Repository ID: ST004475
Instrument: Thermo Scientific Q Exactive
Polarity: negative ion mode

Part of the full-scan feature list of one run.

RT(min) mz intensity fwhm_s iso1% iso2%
6.44 175.061 1.3e5 14 - -
6.44 215.092 1.1e5 165 - -
6.44 184.919 6.5e4 14 - -
6.44 219.007 4.3e4 21 - -
6.44 235.974 3.6e4 21 - -
6.44 365.032 3.1e4 7 - -
6.44 247.119 3.1e4 80 - -
6.45 99.926 2.2e5 17 - -
6.45 141.894 5.1e4 23 - -
6.45 124.899 4.7e4 43 - -
6.45 125.061 3.9e4 66 - -
6.45 154.942 3.8e4 19 - -
6.45 248.973 3.5e4 49 - -
6.46 182.922 1.7e5 12 - -
6.46 157.871 1.3e5 11 - -
6.47 159.869 1.0e5 11 - -
6.47 203.930 3.7e4 19 - -
6.47 145.006 3.7e4 5 - -
6.48 157.872 3.1e5 10 - -
6.49 186.038 3.0e5 19 - -
6.49 136.862 1.8e5 17 - -
6.49 124.906 1.3e5 46 - -
6.49 138.860 1.2e5 13 - -
6.49 144.030 3.4e4 14 - -
6.49 290.023 3.4e4 23 - -
6.50 226.801 1.4e5 60 - -
6.50 123.858 1.3e5 11 - -
6.50 125.854 1.0e5 18 - -
6.50 152.986 7.2e4 7 - -
6.50 245.103 6.2e4 173 - -
6.51 224.803 3.0e5 60 - -
6.51 225.796 2.3e5 25 - -
6.51 246.981 1.7e5 87 - -
6.51 124.007 8.3e4 7 - -
6.51 178.815 6.9e4 53 - -
6.51 227.794 5.5e4 7 - -
6.51 310.935 3.6e4 18 - -
6.52 201.113 7.7e4 7 - -
6.52 182.922 7.5e4 5 - -
6.52 176.817 5.6e4 53 - -
6.52 231.060 4.8e4 13 - -
6.52 228.799 3.9e4 33 - -
6.52 246.005 3.8e4 4 - -
6.53 189.013 2.1e5 16 - -
6.53 137.905 8.2e4 10 - -
6.53 183.898 5.0e4 12 - -
6.53 144.028 3.2e4 30 - -
6.54 245.845 1.6e5 10 - -
6.54 179.919 5.3e4 25 - -
6.54 181.014 4.8e4 12 - -
6.54 139.904 3.9e4 8 - -
6.54 142.051 3.6e4 23 - -
6.55 202.072 6.3e4 7 - -
6.55 128.940 5.9e4 8 - -
6.56 132.965 1.7e5 8 - -
6.56 83.001 5.4e4 36 - -
6.56 227.937 3.2e4 5 - -
6.57 247.843 1.5e5 10 11 36
6.57 236.879 1.3e5 24 - -
6.57 105.019 3.9e4 23 - -
6.58 154.942 3.3e4 5 - -
6.59 238.877 1.2e5 21 - -
6.59 104.069 3.4e4 24 - -
6.59 134.895 3.2e4 17 - -
6.60 140.036 8.0e4 5 - -
6.61 96.046 4.9e4 6 - -
6.61 184.025 4.1e4 5 - -
6.62 122.025 4.3e4 24 - -
6.63 83.049 5.3e4 16 - -
6.63 229.108 3.4e4 36 - -
6.64 134.866 2.8e5 15 - -
6.64 187.097 2.0e5 14 - -
6.64 250.031 6.3e4 13 - -
6.66 288.120 3.6e4 10 - -
6.66 263.114 3.4e4 20 - -
6.68 132.966 1.5e5 12 - -
6.68 168.028 1.0e5 12 - -
6.69 216.830 9.1e4 27 - -
6.69 228.049 4.0e4 9 - -
6.70 123.947 1.3e5 10 - -
6.70 125.945 1.0e5 30 - -
6.70 171.848 4.2e4 41 - -
6.71 173.082 8.7e4 46 - -
6.71 86.025 7.4e4 12 - -
6.72 133.063 1.2e5 11 - -
6.72 123.946 1.1e5 11 - -
6.72 196.073 3.9e4 14 - -
6.73 71.014 3.2e5 13 - -
6.73 348.087 7.7e4 7 - -
6.73 254.034 3.1e4 6 - -
6.75 161.046 3.5e5 48 8 -
6.75 205.072 1.3e5 44 - -
6.75 187.061 1.0e5 59 - -
6.75 167.851 8.1e4 75 - -
6.75 321.087 8.0e4 15 - -
6.75 219.087 7.1e4 38 - -
6.76 179.038 1.7e5 42 - -
6.76 201.077 9.0e4 58 - -
6.76 272.089 6.5e4 12 - -
6.76 243.083 4.7e4 14 - -
6.76 304.061 4.5e4 9 - -
6.76 187.109 4.1e4 11 - -
6.77 214.833 3.2e5 25 - -
6.77 328.058 2.8e5 14 12 -
6.77 125.945 8.9e4 11 - -
6.77 237.084 8.2e4 11 - -
6.77 398.120 6.0e4 16 - -
6.77 432.043 3.0e4 14 - -
6.79 140.963 3.0e5 5 - -
6.79 187.108 3.6e4 4 - -
6.80 169.850 1.0e5 79 - -
6.80 80.917 3.0e4 80 - -
6.83 123.858 1.2e5 11 - -
6.83 187.109 5.5e4 4 - -
6.83 123.045 3.1e4 24 - -
6.84 88.988 5.1e4 29 - -
6.84 148.991 3.9e4 7 - -
6.84 278.073 3.7e4 19 - -
6.85 256.091 1.3e5 20 - -
6.86 132.086 8.4e4 17 - -
6.86 140.962 8.3e4 2 - -
6.86 83.049 5.2e4 33 - -
6.86 186.088 4.3e4 16 - -
6.89 125.855 8.9e4 19 - -
6.89 83.001 5.3e4 59 - -
6.89 83.050 3.1e4 23 - -
6.90 355.056 3.9e4 7 - -
6.91 273.053 1.7e5 6 - -
6.91 189.077 5.8e4 54 - -
6.91 217.072 5.0e4 22 - -
6.92 143.035 4.7e4 92 - -
6.92 182.922 4.0e4 16 - -
6.93 207.081 8.9e4 7 - -
6.94 187.109 5.9e4 7 - -
6.97 141.071 3.4e5 7 - -
6.98 152.002 1.3e5 17 - -
6.98 122.976 4.5e4 15 - -
6.99 394.135 3.3e4 10 - -
7.00 119.976 1.3e5 19 - -
7.02 134.866 2.6e5 32 - -
7.02 342.074 3.2e4 8 - -
7.02 105.046 3.0e4 126 - -
7.05 320.092 2.7e5 11 - -
7.05 215.052 1.3e5 16 - -
7.07 87.045 1.0e5 129 - -
7.08 144.067 1.2e5 8 - -
7.08 170.046 4.7e4 8 - -
7.09 347.103 2.2e5 12 17 -
7.09 296.052 9.7e4 15 - -
7.10 404.105 5.4e4 22 - -
7.11 141.071 3.3e5 3 - -
7.11 402.133 1.2e5 20 - -
7.11 299.202 3.2e4 126 - -
7.12 104.021 2.0e5 100 - -
7.13 176.984 3.3e4 145 - -
7.16 483.133 4.8e4 20 - -
7.16 74.033 3.0e4 22 - -
7.18 141.071 3.4e5 4 - -
7.18 341.109 2.4e5 22 15 -
7.18 166.014 2.1e5 31 - -
7.19 193.035 2.7e5 12 - -
7.19 242.052 3.5e4 18 - -
7.20 99.009 1.6e5 10 - -
7.20 122.025 1.1e5 39 - -
7.22 212.093 1.3e5 7 - -
7.22 180.059 4.9e4 19 - -
7.22 120.987 3.0e4 82 - -
7.23 129.019 2.8e5 53 - -
7.23 165.038 9.1e4 100 - -
7.25 182.922 3.5e4 8 - -
7.28 186.104 1.7e5 198 - -
7.28 140.963 1.5e5 4 - -
7.28 175.036 9.6e4 8 - -
7.28 206.058 4.2e4 11 - -
7.28 784.150 3.2e4 7 - -
7.29 413.124 5.5e4 12 - -
7.32 269.212 4.6e4 173 - -
7.35 133.064 8.5e4 10 - -
7.35 125.946 6.8e4 7 - -
7.35 83.049 4.6e4 7 - -
7.35 430.390 3.1e4 112 - -
7.36 182.922 3.8e4 7 - -
7.37 141.071 3.3e5 8 - -
7.37 141.071 2.5e5 4 - -
7.37 125.855 7.5e4 25 - -
7.40 140.963 3.3e5 3 - -
7.43 123.946 1.0e5 23 - -
7.43 94.030 6.3e4 61 - -
7.46 182.009 4.0e4 14 - -
7.47 217.836 1.3e5 144 - -
7.47 228.049 1.1e5 10 - -
7.47 231.023 7.3e4 10 - -
7.47 288.120 6.4e4 10 - -
7.47 196.073 3.8e4 98 - -
7.47 315.081 3.6e4 7 - -
7.48 250.031 1.7e5 16 - -
7.48 123.947 7.8e4 7 - -
7.48 125.946 6.0e4 7 - -
7.48 332.034 4.9e4 12 - -
7.48 290.023 4.4e4 13 - -
